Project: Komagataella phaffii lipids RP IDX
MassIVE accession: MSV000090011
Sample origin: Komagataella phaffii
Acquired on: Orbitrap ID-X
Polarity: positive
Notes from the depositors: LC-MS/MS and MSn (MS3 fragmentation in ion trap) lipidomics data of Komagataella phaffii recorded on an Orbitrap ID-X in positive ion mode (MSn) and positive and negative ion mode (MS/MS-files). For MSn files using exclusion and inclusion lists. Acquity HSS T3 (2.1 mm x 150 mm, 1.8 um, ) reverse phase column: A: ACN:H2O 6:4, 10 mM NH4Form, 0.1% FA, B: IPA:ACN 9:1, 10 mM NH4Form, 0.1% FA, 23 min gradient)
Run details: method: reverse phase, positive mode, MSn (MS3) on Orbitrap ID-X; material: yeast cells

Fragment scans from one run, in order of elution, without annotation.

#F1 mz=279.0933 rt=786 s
113.0670 | 7; 148.9920 | 100; 173.0070 | 18; 201.0370 | 10; 218.8020 | 9; 219.2090 | 26; 223.0840 | 78; 243.0520 | 11; 251.0040 | 57; 262.7770 | 8

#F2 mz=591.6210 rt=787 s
81.0670 | 92; 83.0870 | 82; 85.1200 | 73; 95.0860 | 100; 96.9880 | 50; 120.9900 | 15; 127.1190 | 9; 135.1140 | 51; 150.9310 | 11; 253.1790 | 10

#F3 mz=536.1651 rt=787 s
166.9461 | 19; 223.0400 | 21; 281.1851 | 30; 299.1160 | 100; 341.0080 | 18; 358.9940 | 43; 415.0070 | 94; 503.0640 | 59; 519.0140 | 31; 527.8250 | 17

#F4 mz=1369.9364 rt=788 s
439.0590 | 6; 495.2191 | 20; 551.3360 | 49; 607.4761 | 77; 608.4861 | 14; 663.4420 | 100; 664.5140 | 14; 707.5840 | 15; 708.5020 | 31; 708.8570 | 4

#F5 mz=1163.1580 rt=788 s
221.2180 | 22; 227.0320 | 18; 489.8680 | 18; 534.8400 | 31; 864.8670 | 43; 898.4800 | 22; 952.0010 | 28; 966.9890 | 18; 1041.1100 | 100; 1042.2070 | 24

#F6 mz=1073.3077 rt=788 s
284.9641 | 61; 286.0790 | 22; 299.0010 | 30; 355.0320 | 100; 356.0991 | 41; 357.0410 | 43; 358.9961 | 44; 371.1960 | 25; 429.1410 | 36; 430.1780 | 22

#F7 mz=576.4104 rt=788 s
89.0800 | 26; 105.0341 | 8; 121.0750 | 9; 133.0730 | 55; 177.0510 | 11; 189.2410 | 6; 195.0751 | 15; 277.0740 | 30; 447.4791 | 31; 559.4490 | 100

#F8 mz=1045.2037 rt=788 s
149.1920 | 52; 221.0780 | 52; 383.3221 | 68; 460.9050 | 74; 728.9450 | 48; 731.0300 | 100; 745.0130 | 78; 818.9470 | 99; 906.9130 | 71; 907.2560 | 59

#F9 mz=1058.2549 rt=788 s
148.8981 | 21; 378.6710 | 29; 397.1871 | 24; 446.9440 | 21; 460.8350 | 19; 475.8620 | 28; 594.9080 | 19; 669.0080 | 21; 669.9581 | 100; 846.1440 | 22

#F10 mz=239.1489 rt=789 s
88.9980 | 100; 93.0840 | 3; 104.9731 | 6; 123.0660 | 3; 133.0630 | 77; 150.9941 | 17; 170.9280 | 3; 177.2191 | 4; 179.1100 | 10; 221.1161 | 11

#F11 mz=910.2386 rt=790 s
149.1260 | 87; 221.0540 | 100; 223.0410 | 98; 225.0690 | 91; 298.8051 | 63; 356.0581 | 70; 476.8500 | 69; 491.0101 | 67; 536.9610 | 67; 549.1550 | 67

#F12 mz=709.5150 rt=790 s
496.2350 | 23; 496.5510 | 15; 497.4700 | 26; 552.3500 | 29; 553.3870 | 41; 608.4370 | 27; 609.5280 | 77; 664.5161 | 28; 665.1021 | 9; 665.4921 | 100

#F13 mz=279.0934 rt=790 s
149.0610 | 58; 164.9001 | 8; 167.1330 | 20; 178.0210 | 10; 194.9790 | 18; 200.9410 | 8; 219.0180 | 10; 223.1391 | 100; 251.0450 | 63; 261.0360 | 9

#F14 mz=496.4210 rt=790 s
89.0780 | 16; 107.8710 | 3; 111.0930 | 3; 128.0221 | 3; 133.0250 | 24; 177.0720 | 13; 177.7990 | 3; 271.2180 | 6; 283.1310 | 100; 479.3330 | 7

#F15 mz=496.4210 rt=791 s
283.1860 | 3; 383.1550 | 4; 384.1990 | 13; 439.2730 | 17; 440.2360 | 100; 441.1360 | 6; 479.4030 | 5

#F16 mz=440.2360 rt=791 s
326.6991 | 3; 327.0851 | 100; 328.0201 | 35; 329.0591 | 3; 383.1381 | 15; 384.1430 | 8

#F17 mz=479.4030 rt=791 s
69.0110 | 5; 85.0231 | 9; 88.9931 | 100; 97.0860 | 5; 102.9830 | 5; 105.0790 | 56; 121.1110 | 15; 133.1421 | 49; 165.1000 | 15; 271.1300 | 8

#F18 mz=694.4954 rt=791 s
270.9080 | 3; 439.2551 | 6; 495.2831 | 62; 551.4000 | 57; 552.3390 | 3; 585.4400 | 5; 607.4870 | 61; 662.5041 | 5; 663.0190 | 4; 663.4720 | 100

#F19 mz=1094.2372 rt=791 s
311.7410 | 47; 417.8730 | 29; 422.7270 | 82; 431.0660 | 50; 432.0630 | 45; 806.6971 | 100

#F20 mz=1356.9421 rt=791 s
495.2410 | 44; 496.4201 | 32; 551.2500 | 70; 552.1600 | 25; 607.3930 | 18; 608.4470 | 27; 663.5130 | 100; 664.4111 | 91; 664.7940 | 28; 694.7070 | 18

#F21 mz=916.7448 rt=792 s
254.0030 | 36; 273.0570 | 8; 280.9050 | 7; 304.8190 | 9; 309.2740 | 100; 309.7160 | 20; 339.0871 | 9; 684.6371 | 8; 773.5220 | 9; 881.6600 | 7

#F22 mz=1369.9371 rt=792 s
439.1860 | 5; 495.3080 | 38; 496.2950 | 4; 551.3870 | 48; 607.4260 | 54; 608.4140 | 8; 663.5040 | 100; 664.4951 | 9; 707.5330 | 16; 708.5720 | 47

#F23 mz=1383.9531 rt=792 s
495.3050 | 56; 551.3511 | 84; 607.3900 | 89; 663.4700 | 100; 664.4210 | 13; 721.6430 | 14; 722.2001 | 30; 722.6490 | 67; 769.4780 | 10; 772.7130 | 11

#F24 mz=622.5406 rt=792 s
135.0401 | 8; 233.1791 | 6; 245.0930 | 5; 263.1770 | 8; 323.3681 | 6; 325.2491 | 100; 337.2930 | 75; 339.1220 | 6; 587.5410 | 97; 622.5410 | 7

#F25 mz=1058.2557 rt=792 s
220.9970 | 44; 624.0161 | 29; 668.9811 | 77; 669.9590 | 100; 670.3760 | 28; 757.0910 | 49; 758.1030 | 38; 786.1661 | 25; 845.1210 | 32; 846.1860 | 84

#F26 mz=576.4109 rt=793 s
89.0320 | 37; 120.9690 | 12; 133.0490 | 53; 164.9910 | 15; 177.2060 | 13; 195.0690 | 16; 233.1940 | 15; 277.0670 | 46; 447.4040 | 15; 559.4740 | 100

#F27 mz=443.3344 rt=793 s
89.0260 | 21; 121.0870 | 18; 132.9780 | 28; 165.0440 | 15; 185.0880 | 11; 203.1260 | 15; 209.0720 | 12; 277.1841 | 12; 315.1500 | 100; 427.3560 | 88

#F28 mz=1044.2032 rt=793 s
220.9831 | 39; 381.4330 | 25; 595.2080 | 25; 608.9011 | 50; 728.9660 | 100; 743.0391 | 95; 817.0060 | 75; 831.0161 | 70; 849.0350 | 31; 905.0820 | 36

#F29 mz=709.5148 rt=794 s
495.2870 | 4; 496.2291 | 20; 497.3090 | 19; 552.4000 | 21; 553.4580 | 37; 608.5640 | 16; 609.4240 | 57; 664.5240 | 11; 665.5131 | 100; 666.3730 | 5

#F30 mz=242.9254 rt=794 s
106.9300 | 100; 121.0010 | 26; 137.9760 | 13; 141.8440 | 29; 155.9421 | 40; 156.9530 | 20; 159.8681 | 44; 174.9320 | 16; 178.0050 | 58; 207.0400 | 15
